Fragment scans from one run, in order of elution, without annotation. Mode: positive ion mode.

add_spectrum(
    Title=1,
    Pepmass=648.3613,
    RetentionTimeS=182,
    ions=[(133.082, 0.045), (144.072, 0.039), (177.114, 0.032), (210.114, 0.074), (232.124, 0.037), (277.105, 0.037), (280.151, 0.040), (335.182, 0.035), (337.104, 0.119), (337.200, 0.060), (363.171, 0.034), (645.885, 0.092), (646.388, 0.067), (648.365, 1.000)]
)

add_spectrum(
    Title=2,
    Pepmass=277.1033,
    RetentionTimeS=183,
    ions=[(85.023, 0.017), (135.077, 0.021), (159.067, 0.021), (193.094, 0.021), (194.030, 0.020), (207.143, 0.029), (220.078, 0.016), (255.002, 0.023), (255.105, 0.020), (260.124, 0.036), (261.182, 0.017), (262.120, 0.026), (275.273, 0.017), (277.103, 1.000)]
)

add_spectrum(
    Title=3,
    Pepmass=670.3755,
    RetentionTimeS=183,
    ions=[(89.052, 0.049), (133.081, 0.098), (144.077, 0.035), (166.087, 0.039), (210.112, 0.027), (277.088, 0.028), (299.118, 0.028), (321.156, 0.027), (325.123, 0.027), (353.186, 0.031), (667.355, 0.085), (667.893, 0.113), (668.376, 0.081), (670.375, 1.000)]
)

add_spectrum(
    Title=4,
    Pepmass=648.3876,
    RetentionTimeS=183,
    ions=[(83.042, 0.218), (87.039, 0.188), (89.055, 0.445), (133.081, 0.748), (175.098, 0.167), (177.110, 1.000), (219.135, 0.239), (221.138, 0.321), (243.153, 0.273), (291.161, 0.182), (305.125, 0.148), (337.104, 0.794), (351.213, 0.521), (645.869, 0.233)]
)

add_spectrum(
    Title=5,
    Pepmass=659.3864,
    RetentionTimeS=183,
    ions=[(133.081, 0.428), (166.087, 0.460), (181.049, 1.000), (210.115, 0.177), (280.158, 0.168), (281.152, 0.248), (298.174, 0.165), (335.182, 0.295), (343.102, 0.472), (347.183, 0.174), (577.558, 0.168), (633.274, 0.161), (656.351, 0.161), (659.388, 0.199)]
)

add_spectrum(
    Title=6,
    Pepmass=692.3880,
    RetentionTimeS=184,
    ions=[(133.081, 0.048), (177.110, 0.044), (298.162, 0.036), (337.199, 0.046), (351.215, 0.083), (363.176, 0.042), (365.201, 0.038), (379.203, 0.040), (391.173, 0.039), (540.319, 0.038), (659.879, 0.043), (689.906, 0.130), (690.416, 0.151), (692.388, 1.000)]
)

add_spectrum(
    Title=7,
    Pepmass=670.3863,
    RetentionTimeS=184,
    ions=[(81.027, 0.248), (89.053, 0.253), (133.082, 0.942), (177.110, 0.772), (199.124, 0.287), (221.140, 0.311), (265.162, 0.262), (272.176, 0.272), (351.203, 0.272), (381.217, 0.267), (588.847, 0.243), (667.376, 1.000), (667.891, 0.316), (668.390, 0.564)]
)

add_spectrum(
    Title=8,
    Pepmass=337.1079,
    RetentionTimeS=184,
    ions=[(99.038, 0.016), (111.073, 0.015), (147.111, 0.015), (149.092, 0.023), (176.071, 0.014), (181.063, 0.014), (233.093, 0.015), (241.162, 0.015), (263.167, 0.016), (273.175, 0.015), (330.137, 0.015), (335.115, 0.021), (335.182, 0.365), (337.104, 1.000)]
)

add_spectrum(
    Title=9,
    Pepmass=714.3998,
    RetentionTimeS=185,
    ions=[(81.028, 0.086), (133.082, 0.050), (139.071, 0.046), (369.185, 0.044), (409.255, 0.044), (623.356, 0.043), (670.591, 0.040), (686.772, 0.042), (703.410, 0.053), (703.916, 0.043), (711.395, 0.052), (711.918, 0.173), (712.422, 0.147), (714.398, 1.000)]
)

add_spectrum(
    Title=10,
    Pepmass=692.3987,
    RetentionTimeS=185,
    ions=[(89.054, 0.250), (133.083, 0.285), (177.113, 0.147), (188.101, 0.135), (265.156, 0.140), (349.162, 0.170), (349.204, 0.156), (377.165, 0.112), (377.192, 0.151), (379.215, 0.186), (381.188, 0.116), (689.907, 0.196), (690.405, 0.117), (692.389, 1.000)]
)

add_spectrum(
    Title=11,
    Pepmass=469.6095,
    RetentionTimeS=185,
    ions=[(89.053, 0.187), (133.083, 0.287), (144.072, 0.096), (166.088, 0.224), (177.108, 0.211), (199.124, 0.119), (223.093, 0.113), (232.128, 0.097), (233.075, 0.115), (251.078, 0.092), (294.150, 0.096), (325.165, 0.154), (467.177, 0.357), (467.260, 1.000)]
)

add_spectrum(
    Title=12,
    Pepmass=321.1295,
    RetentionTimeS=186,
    ions=[(109.097, 0.060), (123.074, 0.027), (165.092, 0.030), (172.071, 0.024), (177.050, 0.031), (205.038, 0.024), (209.034, 0.026), (229.085, 0.031), (247.083, 0.046), (269.140, 0.024), (285.158, 0.024), (319.140, 0.097), (319.187, 0.024), (321.130, 1.000)]
)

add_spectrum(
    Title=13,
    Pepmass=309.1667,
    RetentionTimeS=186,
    ions=[(99.038, 0.032), (137.088, 0.057), (149.094, 0.031), (155.082, 0.046), (209.116, 0.033), (245.050, 0.043), (254.077, 0.033), (277.142, 0.040), (291.189, 0.046), (293.178, 0.040), (307.146, 0.095), (307.184, 0.111), (307.235, 0.063), (309.167, 1.000)]
)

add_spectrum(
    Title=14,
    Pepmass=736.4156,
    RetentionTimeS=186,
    ions=[(131.081, 0.101), (177.119, 0.095), (181.047, 0.101), (210.113, 0.073), (245.155, 0.076), (287.194, 0.077), (335.182, 0.085), (367.223, 0.072), (405.229, 0.097), (705.293, 0.073), (725.446, 0.122), (733.940, 0.252), (734.433, 0.097), (736.417, 1.000)]
)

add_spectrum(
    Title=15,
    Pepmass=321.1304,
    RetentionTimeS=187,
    ions=[(113.091, 0.060), (123.039, 0.066), (149.056, 0.062), (163.068, 0.113), (205.077, 0.079), (211.062, 0.079), (213.077, 0.066), (234.092, 0.066), (236.060, 0.066), (302.160, 0.072), (319.117, 0.089), (319.149, 0.136), (319.188, 0.096), (321.131, 1.000)]
)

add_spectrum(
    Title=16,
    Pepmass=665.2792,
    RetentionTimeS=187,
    ions=[(145.082, 1.000), (146.082, 0.283), (191.084, 0.303), (233.080, 0.290), (241.103, 0.207), (287.122, 0.245), (331.156, 0.441), (337.105, 0.266), (337.199, 0.283), (349.199, 0.586), (351.181, 0.231), (421.166, 0.469), (439.173, 0.269), (600.362, 0.307)]
)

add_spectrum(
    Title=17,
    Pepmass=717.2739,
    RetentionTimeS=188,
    ions=[(83.040, 0.079), (263.149, 0.080), (351.209, 0.084), (375.215, 0.070), (391.210, 0.102), (407.203, 0.129), (435.266, 0.088), (461.266, 0.066), (482.281, 0.065), (483.498, 0.063), (597.807, 0.061), (714.398, 0.080), (714.892, 0.067), (717.273, 1.000)]
)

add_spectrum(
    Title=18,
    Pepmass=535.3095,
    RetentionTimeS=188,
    ions=[(80.047, 0.265), (87.037, 0.155), (89.052, 0.346), (124.077, 0.410), (133.083, 0.898), (143.105, 0.147), (146.092, 0.286), (155.096, 0.284), (177.111, 1.000), (178.114, 0.210), (199.125, 0.213), (210.111, 0.179), (221.134, 0.205), (533.278, 0.360)]
)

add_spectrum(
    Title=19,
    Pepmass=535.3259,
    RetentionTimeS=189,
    ions=[(89.053, 0.263), (123.077, 0.177), (124.076, 0.317), (133.081, 0.447), (155.096, 0.290), (168.073, 0.157), (177.109, 0.573), (191.061, 0.154), (299.203, 0.160), (328.169, 0.147), (515.259, 0.184), (533.278, 0.577), (533.301, 0.560), (535.318, 1.000)]
)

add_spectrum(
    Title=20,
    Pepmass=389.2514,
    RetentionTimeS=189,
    ions=[(119.078, 0.035), (233.078, 0.028), (259.168, 0.034), (289.217, 0.028), (291.160, 0.032), (293.205, 0.028), (295.092, 0.032), (297.112, 0.032), (322.074, 0.032), (337.105, 0.029), (338.119, 0.028), (369.140, 0.043), (373.197, 0.035), (389.251, 1.000)]
)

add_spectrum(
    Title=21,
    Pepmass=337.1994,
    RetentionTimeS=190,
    ions=[(123.074, 0.007), (143.108, 0.013), (221.150, 0.008), (265.141, 0.012), (278.179, 0.008), (281.182, 0.007), (303.156, 0.008), (307.097, 0.007), (318.183, 0.008), (319.151, 0.010), (335.130, 0.041), (335.182, 0.144), (335.225, 0.019), (337.198, 1.000)]
)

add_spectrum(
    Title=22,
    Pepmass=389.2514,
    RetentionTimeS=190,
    ions=[(181.088, 0.018), (187.097, 0.019), (273.135, 0.021), (283.122, 0.020), (306.110, 0.022), (309.113, 0.034), (331.178, 0.022), (333.164, 0.041), (337.115, 0.023), (351.242, 0.019), (373.167, 0.026), (387.138, 0.026), (387.226, 0.028), (389.250, 1.000)]
)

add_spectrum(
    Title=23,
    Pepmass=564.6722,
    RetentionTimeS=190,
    ions=[(89.052, 0.329), (124.075, 0.234), (133.082, 1.000), (155.094, 0.556), (175.086, 0.227), (177.108, 0.619), (199.125, 0.592), (221.135, 0.540), (243.153, 0.224), (254.140, 0.283), (337.102, 0.372), (337.194, 0.247), (339.176, 0.243), (561.958, 0.349)]
)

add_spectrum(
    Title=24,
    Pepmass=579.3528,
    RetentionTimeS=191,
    ions=[(89.053, 0.242), (102.064, 0.187), (124.076, 0.362), (133.083, 0.792), (155.099, 0.265), (177.111, 0.463), (221.136, 0.171), (267.160, 0.141), (337.105, 0.118), (337.197, 0.137), (465.282, 0.126), (577.257, 0.145), (577.336, 0.377), (579.353, 1.000)]
)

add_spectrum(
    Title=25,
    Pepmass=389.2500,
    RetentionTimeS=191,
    ions=[(83.043, 0.064), (111.040, 0.030), (135.109, 0.030), (145.044, 0.038), (157.093, 0.034), (164.065, 0.032), (194.096, 0.032), (233.073, 0.032), (249.182, 0.040), (313.072, 0.032), (333.170, 0.122), (345.163, 0.046), (355.200, 0.041), (389.251, 1.000)]
)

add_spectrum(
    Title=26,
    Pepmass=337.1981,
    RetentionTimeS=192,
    ions=[(149.052, 0.010), (161.097, 0.010), (162.094, 0.009), (183.100, 0.010), (208.132, 0.010), (209.147, 0.009), (249.152, 0.013), (279.185, 0.011), (285.192, 0.010), (305.128, 0.012), (335.147, 0.034), (335.181, 0.171), (335.221, 0.017), (337.199, 1.000)]
)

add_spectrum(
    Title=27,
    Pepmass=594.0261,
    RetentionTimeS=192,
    ions=[(87.037, 0.285), (133.081, 1.000), (155.099, 0.345), (177.113, 0.588), (191.066, 0.348), (199.123, 0.240), (221.136, 0.318), (243.148, 0.277), (309.197, 0.262), (349.203, 0.281), (366.200, 0.247), (385.132, 0.240), (417.154, 0.247), (591.309, 0.566)]
)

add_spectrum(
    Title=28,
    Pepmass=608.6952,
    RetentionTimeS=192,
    ions=[(89.054, 0.589), (102.063, 0.391), (124.073, 0.358), (131.067, 0.231), (133.080, 1.000), (166.089, 0.296), (177.107, 0.580), (199.126, 0.394), (221.139, 0.524), (279.813, 0.218), (291.151, 0.215), (351.186, 0.254), (351.213, 0.228), (606.341, 0.212)]
)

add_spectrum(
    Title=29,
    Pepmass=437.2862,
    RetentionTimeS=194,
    ions=[(125.057, 0.024), (131.070, 0.024), (141.070, 0.023), (165.081, 0.034), (207.139, 0.022), (223.093, 0.023), (266.120, 0.025), (331.105, 0.025), (417.263, 0.036), (420.190, 0.027), (422.233, 0.023), (435.235, 0.421), (435.273, 0.198), (437.285, 1.000)]
)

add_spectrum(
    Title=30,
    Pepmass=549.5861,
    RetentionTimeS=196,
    ions=[(89.060, 0.149), (133.082, 0.255), (155.096, 0.168), (177.113, 0.186), (183.101, 0.158), (190.119, 0.149), (233.079, 0.177), (234.086, 0.152), (251.123, 0.189), (263.134, 0.158), (336.193, 0.183), (337.103, 1.000), (547.283, 0.407), (547.327, 0.255)]
)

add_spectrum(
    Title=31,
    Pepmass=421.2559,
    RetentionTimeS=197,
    ions=[(123.040, 0.030), (133.013, 0.030), (171.121, 0.034), (219.110, 0.060), (244.097, 0.032), (265.099, 0.041), (265.138, 0.049), (283.158, 0.057), (306.146, 0.032), (363.181, 0.034), (377.226, 0.031), (383.162, 0.031), (419.242, 0.380), (421.257, 1.000)]
)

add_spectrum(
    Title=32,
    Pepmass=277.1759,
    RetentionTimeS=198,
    ions=[(95.080, 0.146), (99.039, 0.055), (121.091, 0.070), (125.055, 0.065), (149.126, 0.065), (198.921, 0.052), (228.103, 0.086), (241.157, 0.055), (248.118, 0.070), (256.092, 0.107), (259.126, 0.089), (260.165, 0.084), (271.058, 0.060), (277.177, 1.000)]
)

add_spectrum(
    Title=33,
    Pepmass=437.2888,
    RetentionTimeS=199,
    ions=[(109.059, 0.018), (143.101, 0.025), (223.095, 0.023), (227.132, 0.017), (285.067, 0.017), (379.211, 0.022), (381.249, 0.018), (401.266, 0.019), (417.209, 0.020), (419.235, 0.021), (419.277, 0.020), (434.262, 0.017), (435.236, 0.819), (437.285, 1.000)]
)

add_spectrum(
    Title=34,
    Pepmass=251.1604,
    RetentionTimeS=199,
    ions=[(119.089, 0.044), (123.110, 0.042), (147.112, 0.065), (149.131, 0.065), (152.075, 0.088), (159.120, 0.067), (201.095, 0.044), (206.102, 0.046), (221.076, 0.046), (229.090, 0.049), (233.193, 0.048), (236.066, 0.046), (238.093, 0.083), (251.160, 1.000)]
)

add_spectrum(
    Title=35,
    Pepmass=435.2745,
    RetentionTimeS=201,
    ions=[(153.087, 0.029), (177.116, 0.025), (207.096, 0.035), (235.096, 0.034), (248.117, 0.023), (293.143, 0.025), (335.182, 0.025), (389.266, 0.026), (401.218, 0.036), (417.255, 0.040), (433.164, 0.037), (433.223, 0.151), (433.256, 0.248), (435.270, 1.000)]
)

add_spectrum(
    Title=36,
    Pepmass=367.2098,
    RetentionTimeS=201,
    ions=[(143.103, 0.030), (181.083, 0.036), (195.099, 0.038), (198.103, 0.039), (249.145, 0.034), (267.160, 0.030), (307.149, 0.035), (307.184, 0.036), (333.205, 0.057), (344.245, 0.030), (365.137, 0.257), (365.194, 0.247), (365.223, 0.165), (367.209, 1.000)]
)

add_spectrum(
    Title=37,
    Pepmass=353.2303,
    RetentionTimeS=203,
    ions=[(105.031, 0.017), (125.015, 0.015), (125.058, 0.019), (133.104, 0.017), (163.080, 0.021), (209.120, 0.019), (223.117, 0.016), (234.111, 0.022), (258.098, 0.028), (293.170, 0.018), (351.141, 0.032), (351.185, 0.048), (351.216, 0.143), (353.230, 1.000)]
)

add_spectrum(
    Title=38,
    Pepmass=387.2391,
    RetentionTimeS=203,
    ions=[(125.088, 0.165), (139.074, 0.158), (172.105, 0.178), (189.109, 0.165), (209.115, 0.182), (220.091, 0.165), (268.141, 0.162), (270.171, 0.145), (273.112, 0.151), (278.099, 0.155), (293.217, 0.148), (385.127, 0.168), (385.213, 0.151), (387.243, 1.000)]
)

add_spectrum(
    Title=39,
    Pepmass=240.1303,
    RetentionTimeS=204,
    ions=[(105.028, 0.183), (106.031, 0.011), (117.086, 0.012), (163.072, 1.000), (164.075, 0.102), (165.078, 0.010)]
)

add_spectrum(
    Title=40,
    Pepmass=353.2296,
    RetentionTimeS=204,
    ions=[(151.121, 0.018), (177.093, 0.020), (177.127, 0.024), (204.082, 0.015), (204.106, 0.024), (209.115, 0.039), (237.110, 0.017), (258.095, 0.018), (266.129, 0.021), (333.172, 0.020), (333.198, 0.017), (334.201, 0.023), (351.205, 0.112), (353.229, 1.000)]
)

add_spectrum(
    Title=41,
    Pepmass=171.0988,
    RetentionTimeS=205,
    ions=[(81.065, 0.143), (83.046, 0.089), (83.081, 0.078), (85.058, 0.114), (93.064, 0.105), (99.040, 0.258), (101.018, 0.517), (107.080, 0.539), (111.041, 0.264), (119.028, 0.057), (125.096, 0.069), (135.075, 0.153), (153.085, 0.174), (171.100, 1.000)]
)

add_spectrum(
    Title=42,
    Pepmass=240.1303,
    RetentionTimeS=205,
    ions=[(99.075, 0.012), (105.028, 0.203), (106.031, 0.016), (117.086, 0.102), (123.040, 0.014), (163.073, 1.000), (164.077, 0.102)]
)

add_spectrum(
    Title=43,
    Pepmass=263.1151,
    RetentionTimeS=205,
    ions=[(85.058, 0.013), (145.021, 0.018), (189.091, 0.012), (245.053, 0.011), (261.007, 0.013), (261.108, 1.000), (263.114, 0.242)]
)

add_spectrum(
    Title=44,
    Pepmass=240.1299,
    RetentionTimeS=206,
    ions=[(99.074, 0.012), (105.029, 0.194), (106.031, 0.013), (117.086, 0.113), (123.039, 0.020), (163.072, 1.000), (164.076, 0.112)]
)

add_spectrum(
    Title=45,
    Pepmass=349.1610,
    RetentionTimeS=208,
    ions=[(85.060, 0.057), (93.069, 0.054), (121.096, 0.056), (135.107, 0.057), (147.072, 0.054), (223.134, 0.086), (231.094, 0.117), (236.099, 0.056), (331.193, 0.063), (333.243, 0.077), (347.154, 0.129), (347.181, 0.211), (347.220, 0.072), (349.162, 1.000)]
)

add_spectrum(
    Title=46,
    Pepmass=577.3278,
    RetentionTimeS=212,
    ions=[(127.068, 0.094), (261.113, 0.299), (267.160, 0.119), (337.105, 0.588), (364.217, 0.121), (365.134, 0.239), (393.231, 0.110), (417.193, 0.103), (461.250, 0.113), (463.266, 0.259), (521.309, 0.166), (574.331, 0.158), (575.321, 1.000), (575.682, 0.092)]
)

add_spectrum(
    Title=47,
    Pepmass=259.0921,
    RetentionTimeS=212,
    ions=[(107.079, 0.016), (133.041, 0.013), (133.099, 0.015), (135.122, 0.012), (159.071, 0.016), (171.119, 0.018), (184.072, 0.015), (184.128, 0.014), (205.085, 0.016), (207.099, 0.015), (211.066, 0.015), (239.128, 0.014), (250.145, 0.016), (259.094, 1.000)]
)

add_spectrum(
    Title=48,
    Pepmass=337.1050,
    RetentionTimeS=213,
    ions=[(121.096, 0.026), (166.099, 0.016), (233.146, 0.027), (237.140, 0.015), (253.073, 0.017), (264.095, 0.020), (287.093, 0.020), (291.058, 0.016), (291.125, 0.025), (298.136, 0.025), (313.067, 0.017), (335.181, 0.122), (335.216, 0.265), (337.103, 1.000)]
)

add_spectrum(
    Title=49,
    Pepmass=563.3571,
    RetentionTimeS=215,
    ions=[(149.057, 0.040), (305.167, 0.041), (317.175, 0.048), (335.222, 0.041), (351.174, 0.046), (351.216, 0.076), (447.271, 0.036), (449.291, 0.051), (505.311, 0.061), (507.331, 0.064), (560.324, 0.123), (561.246, 0.069), (561.339, 0.604), (563.354, 1.000)]
)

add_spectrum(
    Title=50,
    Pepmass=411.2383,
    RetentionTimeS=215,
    ions=[(125.088, 0.101), (183.136, 0.081), (189.092, 0.103), (205.123, 0.079), (221.150, 0.089), (223.122, 0.081), (240.162, 0.310), (247.088, 0.095), (379.250, 0.079), (409.127, 0.215), (409.209, 0.089), (409.255, 0.524), (409.297, 0.091), (411.234, 1.000)]
)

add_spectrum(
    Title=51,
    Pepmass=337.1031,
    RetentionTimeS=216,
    ions=[(135.080, 0.024), (153.059, 0.018), (166.096, 0.029), (183.092, 0.021), (228.098, 0.017), (265.983, 0.017), (304.207, 0.017), (311.056, 0.017), (319.202, 0.024), (331.303, 0.018), (335.148, 0.021), (335.186, 0.122), (335.220, 0.058), (337.104, 1.000)]
)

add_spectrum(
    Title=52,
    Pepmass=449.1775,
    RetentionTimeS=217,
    ions=[(133.062, 0.035), (183.112, 0.031), (193.118, 0.027), (203.117, 0.021), (225.105, 0.026), (227.124, 0.021), (333.096, 0.030), (371.255, 0.025), (411.236, 0.026), (429.244, 0.065), (446.272, 0.024), (447.230, 0.072), (447.270, 0.114), (449.178, 1.000)]
)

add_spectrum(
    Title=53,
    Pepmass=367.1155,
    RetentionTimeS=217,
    ions=[(123.038, 0.060), (127.080, 0.052), (135.121, 0.077), (159.073, 0.050), (167.068, 0.062), (183.113, 0.054), (193.082, 0.057), (229.159, 0.067), (238.084, 0.052), (249.116, 0.050), (365.135, 0.541), (365.191, 0.226), (365.224, 0.114), (367.114, 1.000)]
)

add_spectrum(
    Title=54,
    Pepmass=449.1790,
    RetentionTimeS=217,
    ions=[(133.060, 0.025), (143.105, 0.011), (193.121, 0.010), (205.084, 0.013), (227.129, 0.019), (241.141, 0.034), (245.136, 0.011), (282.138, 0.009), (333.098, 0.036), (351.210, 0.012), (429.247, 0.047), (447.233, 0.062), (447.267, 0.063), (449.178, 1.000)]
)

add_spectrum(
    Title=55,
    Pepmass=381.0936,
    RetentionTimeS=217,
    ions=[(95.081, 0.059), (133.099, 0.084), (135.109, 0.043), (149.051, 0.078), (217.190, 0.064), (223.169, 0.047), (233.079, 0.286), (280.137, 0.046), (319.195, 0.063), (363.212, 0.046), (363.291, 0.048), (364.215, 0.046), (379.209, 0.355), (381.093, 1.000)]
)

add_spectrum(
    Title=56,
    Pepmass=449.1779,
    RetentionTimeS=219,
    ions=[(89.053, 0.090), (149.021, 0.192), (149.056, 0.527), (150.024, 0.024), (150.060, 0.075), (193.085, 0.068), (229.067, 0.034), (237.071, 0.054), (281.098, 0.024), (328.139, 0.023), (333.096, 0.023), (447.245, 0.103), (447.311, 0.027), (449.179, 1.000)]
)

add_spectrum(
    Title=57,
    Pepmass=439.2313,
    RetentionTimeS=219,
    ions=[(149.100, 0.045), (233.082, 0.045), (251.128, 0.068), (285.022, 0.053), (287.048, 0.039), (293.231, 0.040), (379.234, 0.046), (419.233, 0.042), (436.281, 0.080), (437.129, 0.046), (437.210, 0.089), (437.248, 0.129), (437.277, 0.104), (439.229, 1.000)]
)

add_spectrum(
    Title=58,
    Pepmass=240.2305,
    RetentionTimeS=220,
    ions=[(105.029, 0.116), (133.081, 0.052), (149.016, 0.063), (163.072, 0.480), (183.177, 0.065), (199.164, 0.044), (210.086, 0.040), (210.118, 0.049), (217.091, 0.042), (223.123, 0.054), (226.052, 0.054), (231.069, 0.040), (237.105, 0.060), (240.230, 1.000)]
)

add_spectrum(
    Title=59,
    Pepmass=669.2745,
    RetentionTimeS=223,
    ions=[(227.141, 0.123), (249.141, 0.063), (337.099, 0.385), (338.107, 0.077), (353.100, 0.534), (399.210, 0.075), (549.233, 0.110), (609.247, 0.196), (610.260, 0.082), (665.393, 0.082), (666.341, 0.083), (666.385, 0.115), (667.339, 0.146), (669.276, 1.000)]
)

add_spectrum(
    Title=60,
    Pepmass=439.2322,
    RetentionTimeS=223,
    ions=[(201.112, 0.026), (245.144, 0.026), (261.150, 0.026), (294.116, 0.026), (295.131, 0.028), (343.237, 0.035), (381.147, 0.028), (381.201, 0.042), (414.735, 0.032), (436.277, 0.069), (437.159, 0.096), (437.250, 0.127), (437.276, 0.123), (439.230, 1.000)]
)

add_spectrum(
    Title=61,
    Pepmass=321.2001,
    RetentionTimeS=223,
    ions=[(135.115, 0.071), (177.087, 0.081), (179.093, 0.106), (183.033, 0.086), (193.122, 0.076), (197.137, 0.073), (199.091, 0.073), (206.082, 0.071), (211.091, 0.172), (211.136, 0.084), (253.158, 0.076), (319.150, 0.349), (319.189, 0.415), (321.205, 1.000)]
)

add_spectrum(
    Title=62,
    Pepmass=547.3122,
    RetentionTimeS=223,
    ions=[(125.093, 0.289), (227.126, 0.541), (335.185, 0.380), (337.099, 0.426), (341.189, 0.295), (355.208, 0.272), (359.203, 0.603), (373.225, 0.433), (387.199, 0.282), (387.233, 0.334), (401.216, 0.390), (511.281, 0.315), (529.299, 0.682), (545.335, 1.000)]
)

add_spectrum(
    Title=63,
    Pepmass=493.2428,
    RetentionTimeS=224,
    ions=[(171.112, 0.026), (185.077, 0.028), (197.104, 0.026), (232.096, 0.026), (291.167, 0.039), (326.169, 0.034), (395.284, 0.027), (417.257, 0.028), (474.303, 0.027), (487.782, 0.032), (490.284, 0.043), (491.258, 0.190), (491.300, 0.166), (493.243, 1.000)]
)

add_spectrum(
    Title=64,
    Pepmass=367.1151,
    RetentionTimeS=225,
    ions=[(125.051, 0.032), (163.110, 0.030), (164.116, 0.029), (185.114, 0.033), (213.117, 0.029), (223.098, 0.032), (233.072, 0.072), (243.101, 0.030), (264.157, 0.032), (321.140, 0.035), (365.137, 0.334), (365.191, 0.175), (365.230, 0.189), (367.116, 1.000)]
)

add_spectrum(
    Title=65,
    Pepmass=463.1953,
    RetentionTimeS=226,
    ions=[(123.037, 0.018), (149.052, 0.023), (189.111, 0.038), (212.139, 0.015), (225.150, 0.021), (230.079, 0.017), (233.070, 0.026), (313.235, 0.018), (347.101, 0.031), (425.250, 0.019), (443.280, 0.018), (461.216, 0.045), (461.285, 0.140), (463.195, 1.000)]
)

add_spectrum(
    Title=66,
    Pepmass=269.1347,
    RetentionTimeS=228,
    ions=[(113.086, 0.054), (155.100, 0.050), (157.051, 0.077), (167.101, 0.050), (171.135, 0.068), (187.145, 0.070), (215.147, 0.052), (223.131, 0.137), (238.121, 0.072), (251.210, 0.086), (252.228, 0.068), (260.137, 0.072), (267.157, 0.164), (269.134, 1.000)]
)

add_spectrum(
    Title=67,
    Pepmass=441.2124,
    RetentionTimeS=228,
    ions=[(99.040, 0.198), (117.087, 0.145), (149.055, 0.394), (150.071, 0.142), (163.073, 0.456), (189.111, 0.213), (193.086, 0.115), (227.126, 0.364), (293.128, 0.133), (319.205, 0.118), (403.155, 0.115), (439.141, 1.000), (439.234, 0.112), (439.278, 0.192)]
)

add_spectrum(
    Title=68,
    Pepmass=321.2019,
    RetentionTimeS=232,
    ions=[(107.077, 0.052), (119.082, 0.047), (127.102, 0.062), (157.097, 0.057), (170.068, 0.055), (184.987, 0.042), (206.106, 0.054), (209.032, 0.047), (234.091, 0.049), (274.186, 0.054), (282.133, 0.046), (319.186, 0.474), (319.220, 0.293), (321.203, 1.000)]
)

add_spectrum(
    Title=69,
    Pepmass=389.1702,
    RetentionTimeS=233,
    ions=[(125.091, 0.075), (127.075, 0.063), (147.113, 0.067), (163.118, 0.081), (195.080, 0.073), (215.163, 0.067), (223.157, 0.063), (233.077, 0.065), (251.102, 0.092), (278.112, 0.075), (314.143, 0.063), (329.152, 0.222), (387.235, 0.098), (389.171, 1.000)]
)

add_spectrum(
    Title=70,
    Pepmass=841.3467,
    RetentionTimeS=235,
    ions=[(279.178, 0.015), (400.226, 0.011), (421.196, 0.019), (541.231, 0.014), (601.258, 0.013), (661.292, 0.022), (662.297, 0.014), (721.305, 0.040), (781.322, 0.136), (782.332, 0.047), (838.400, 0.013), (838.493, 0.017), (839.461, 0.016), (841.345, 1.000)]
)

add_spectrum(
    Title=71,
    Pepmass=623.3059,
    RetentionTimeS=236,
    ions=[(287.941, 0.040), (307.096, 0.099), (331.951, 0.070), (393.968, 0.053), (413.976, 0.055), (437.214, 0.051), (475.996, 0.068), (477.984, 0.053), (540.004, 0.235), (558.018, 0.102), (620.365, 0.047), (621.304, 0.065), (621.416, 1.000), (623.303, 0.533)]
)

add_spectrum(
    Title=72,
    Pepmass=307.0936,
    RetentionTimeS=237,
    ions=[(107.080, 0.035), (145.066, 0.020), (171.065, 0.024), (201.051, 0.027), (217.071, 0.030), (227.057, 0.022), (227.124, 0.032), (235.077, 0.032), (245.068, 0.153), (247.092, 0.023), (263.078, 0.142), (285.078, 0.023), (305.137, 0.021), (307.094, 1.000)]
)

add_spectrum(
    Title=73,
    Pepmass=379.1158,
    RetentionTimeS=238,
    ions=[(132.996, 0.033), (155.101, 0.045), (161.132, 0.043), (163.059, 0.040), (179.063, 0.060), (274.948, 0.034), (317.149, 0.035), (343.199, 0.038), (349.171, 0.064), (363.258, 0.042), (372.703, 0.035), (377.229, 0.170), (377.270, 0.040), (379.115, 1.000)]
)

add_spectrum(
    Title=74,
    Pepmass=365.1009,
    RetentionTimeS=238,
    ions=[(99.078, 0.096), (149.056, 0.273), (153.028, 0.135), (163.068, 0.093), (177.121, 0.160), (181.045, 0.282), (193.084, 0.107), (217.044, 0.172), (227.144, 0.084), (247.111, 0.101), (251.042, 0.206), (298.153, 0.090), (363.222, 0.262), (365.099, 1.000)]
)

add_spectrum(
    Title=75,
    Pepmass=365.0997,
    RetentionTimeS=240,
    ions=[(133.097, 0.027), (143.083, 0.025), (180.987, 0.114), (197.160, 0.018), (199.003, 0.018), (203.177, 0.016), (211.091, 0.018), (211.160, 0.023), (223.096, 0.019), (237.053, 0.022), (267.130, 0.018), (311.126, 0.026), (363.181, 0.024), (365.099, 1.000)]
)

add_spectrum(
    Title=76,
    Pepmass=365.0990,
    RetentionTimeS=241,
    ions=[(149.063, 0.070), (149.131, 0.055), (180.987, 0.281), (181.986, 0.036), (222.013, 0.036), (237.052, 0.070), (243.102, 0.048), (255.064, 0.050), (298.190, 0.034), (311.117, 0.052), (332.663, 0.035), (347.250, 0.062), (363.224, 0.112), (365.098, 1.000)]
)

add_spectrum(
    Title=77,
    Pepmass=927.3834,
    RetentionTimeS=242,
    ions=[(207.104, 0.010), (425.225, 0.013), (567.258, 0.010), (747.306, 0.016), (807.344, 0.034), (808.341, 0.016), (867.297, 0.016), (867.363, 0.085), (868.361, 0.037), (869.363, 0.012), (923.429, 0.010), (924.438, 0.011), (924.515, 0.010), (927.384, 1.000)]
)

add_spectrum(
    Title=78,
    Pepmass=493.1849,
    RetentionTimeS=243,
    ions=[(203.067, 0.088), (217.156, 0.120), (261.136, 0.114), (333.203, 0.109), (335.219, 0.096), (369.117, 0.090), (431.238, 0.098), (483.187, 0.093), (490.285, 0.229), (491.176, 0.133), (491.261, 0.370), (491.296, 0.588), (491.342, 0.096), (493.183, 1.000)]
)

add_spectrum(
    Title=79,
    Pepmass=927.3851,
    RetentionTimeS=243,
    ions=[(187.083, 0.012), (305.190, 0.016), (365.211, 0.030), (425.225, 0.018), (485.241, 0.012), (641.332, 0.013), (747.317, 0.013), (807.339, 0.042), (808.352, 0.027), (814.477, 0.014), (867.362, 0.136), (868.364, 0.059), (876.128, 0.011), (927.382, 1.000)]
)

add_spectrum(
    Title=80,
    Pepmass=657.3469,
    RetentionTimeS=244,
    ions=[(125.091, 0.139), (171.098, 0.120), (227.127, 0.617), (228.126, 0.127), (397.223, 0.319), (398.234, 0.171), (415.232, 0.702), (451.235, 0.241), (469.245, 1.000), (470.242, 0.220), (621.329, 0.342), (639.345, 0.508), (640.339, 0.236), (654.360, 0.168)]
)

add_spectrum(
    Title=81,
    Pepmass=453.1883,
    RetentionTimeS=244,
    ions=[(83.041, 0.028), (99.040, 0.038), (147.126, 0.027), (150.131, 0.033), (160.073, 0.029), (179.050, 0.032), (209.152, 0.031), (227.133, 0.046), (275.173, 0.036), (423.238, 0.036), (433.248, 0.027), (451.264, 0.106), (451.307, 0.029), (453.189, 1.000)]
)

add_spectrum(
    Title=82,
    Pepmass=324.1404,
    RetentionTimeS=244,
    ions=[(123.111, 0.217), (124.117, 0.080), (149.121, 0.088), (155.029, 0.662), (165.137, 0.102), (218.121, 0.107), (277.140, 0.657), (278.145, 0.096), (287.201, 0.099), (307.217, 0.102), (313.174, 0.088), (322.173, 0.137), (322.205, 0.091), (324.142, 1.000)]
)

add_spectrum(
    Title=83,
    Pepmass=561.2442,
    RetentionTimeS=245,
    ions=[(193.115, 0.059), (299.175, 0.063), (321.205, 0.068), (345.208, 0.055), (419.243, 0.074), (421.256, 0.068), (443.241, 0.058), (447.268, 0.073), (501.223, 0.287), (502.221, 0.062), (505.317, 0.109), (523.368, 0.074), (559.326, 0.408), (561.244, 1.000)]
)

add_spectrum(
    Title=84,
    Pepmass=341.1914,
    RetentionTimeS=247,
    ions=[(95.080, 0.043), (113.117, 0.051), (163.076, 0.133), (189.130, 0.054), (190.079, 0.051), (201.155, 0.049), (219.101, 0.042), (224.125, 0.054), (277.211, 0.046), (285.129, 0.051), (323.265, 0.057), (339.172, 0.112), (339.251, 0.193), (341.192, 1.000)]
)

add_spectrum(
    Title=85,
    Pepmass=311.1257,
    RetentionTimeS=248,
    ions=[(99.075, 0.079), (141.123, 0.119), (173.120, 0.098), (191.141, 0.081), (249.219, 0.376), (251.121, 0.089), (277.211, 0.125), (291.192, 0.137), (292.202, 0.107), (293.216, 0.230), (295.195, 0.086), (295.224, 0.100), (309.202, 0.108), (311.127, 1.000)]
)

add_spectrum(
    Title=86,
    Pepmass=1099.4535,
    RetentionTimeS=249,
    ions=[(477.263, 0.029), (729.307, 0.022), (739.328, 0.021), (764.502, 0.021), (799.034, 0.030), (799.352, 0.024), (859.372, 0.021), (860.400, 0.034), (919.371, 0.025), (979.391, 0.025), (1039.431, 0.073), (1040.430, 0.051), (1080.176, 0.021), (1099.453, 1.000)]
)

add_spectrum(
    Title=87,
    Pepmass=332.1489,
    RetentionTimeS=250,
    ions=[(105.028, 0.054), (149.056, 1.000), (150.060, 0.120), (285.063, 0.020)]
)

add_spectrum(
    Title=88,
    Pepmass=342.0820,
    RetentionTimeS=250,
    ions=[(105.029, 0.951), (149.056, 1.000), (150.059, 0.150), (163.074, 0.104), (182.970, 0.079), (212.982, 0.059), (238.999, 0.132), (265.014, 0.136), (267.010, 0.074), (283.026, 0.853), (284.029, 0.120), (285.026, 0.070), (340.115, 0.068), (342.081, 0.280)]
)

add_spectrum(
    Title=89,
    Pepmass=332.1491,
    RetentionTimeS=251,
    ions=[(105.028, 0.051), (149.056, 1.000), (150.058, 0.093), (179.001, 0.011), (197.012, 0.020), (215.022, 0.017), (273.075, 0.015)]
)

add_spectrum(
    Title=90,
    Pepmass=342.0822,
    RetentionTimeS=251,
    ions=[(105.028, 0.749), (106.031, 0.080), (149.056, 1.000), (150.061, 0.132), (163.074, 0.056), (212.984, 0.067), (238.996, 0.155), (265.012, 0.104), (281.027, 0.060), (283.025, 0.712), (284.029, 0.088), (285.033, 0.057), (340.116, 0.075), (342.085, 0.208)]
)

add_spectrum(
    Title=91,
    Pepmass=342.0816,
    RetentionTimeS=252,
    ions=[(105.029, 0.854), (106.032, 0.109), (149.056, 1.000), (150.061, 0.071), (163.073, 0.096), (238.998, 0.261), (265.012, 0.134), (267.013, 0.071), (281.031, 0.086), (283.026, 0.986), (284.028, 0.120), (285.029, 0.085), (340.108, 0.115), (342.081, 0.259)]
)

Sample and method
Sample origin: Homo sapiens
Acquired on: maXis
Clinical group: healthy
Material: skin
Data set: DrugMetabolism
Repository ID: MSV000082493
